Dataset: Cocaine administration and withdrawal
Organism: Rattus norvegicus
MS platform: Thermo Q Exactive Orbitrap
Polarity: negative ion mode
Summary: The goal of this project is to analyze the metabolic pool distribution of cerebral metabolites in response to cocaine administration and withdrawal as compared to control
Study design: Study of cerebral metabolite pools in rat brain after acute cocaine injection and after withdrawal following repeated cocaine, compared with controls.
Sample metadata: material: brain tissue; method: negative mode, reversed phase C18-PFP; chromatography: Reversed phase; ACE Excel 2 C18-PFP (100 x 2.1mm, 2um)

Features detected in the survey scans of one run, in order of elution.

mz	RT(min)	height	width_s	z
608.9	0.75	1.7e4	2	1
972.9	0.75	1.4e4	2	-
529.2	0.75	1.2e4	2	-
800.2	0.75	8.7e3	2	-
766.8	0.75	7.4e3	2	-
626.1	0.75	7.3e3	2	-
767.8	0.75	7.2e3	2	-
206.1	0.75	7.1e3	3	-
561.2	0.75	6.0e3	3	-
696.2	0.75	5.8e3	2	-
962.0	0.75	5.6e3	2	-
682.3	0.75	4.4e4	3	-
323.1	0.75	3.0e4	3	-
355.2	0.75	2.0e4	2	-
313.2	0.75	1.3e4	3	-
423.1	0.75	1.2e4	2	1
412.2	0.75	9.0e3	2	-
611.3	0.75	7.3e3	3	-
664.8	0.75	7.2e3	2	1
980.2	0.75	6.3e3	4	-
805.0	0.75	5.9e3	2	-
99.0	0.75	5.8e3	3	-
456.0	0.76	2.6e4	2	1
129.0	0.76	2.5e4	2	-
354.2	0.76	2.1e4	3	-
283.3	0.76	1.5e4	2	-
207.7	0.77	4.4e4	2	-
845.0	0.77	4.3e4	2	1
948.1	0.77	1.8e4	2	1
362.1	0.77	1.6e4	2	-
220.1	0.77	7.0e3	3	-
562.1	0.77	7.0e3	3	-
215.2	0.77	5.6e3	4	-
141.1	0.77	5.6e3	3	-
158.1	0.77	3.4e4	2	1
347.1	0.77	2.5e4	2	-
538.2	0.77	8.9e3	5	-
225.2	0.78	2.9e4	2	1
233.1	0.78	1.7e4	2	-
605.4	0.78	1.2e4	3	-
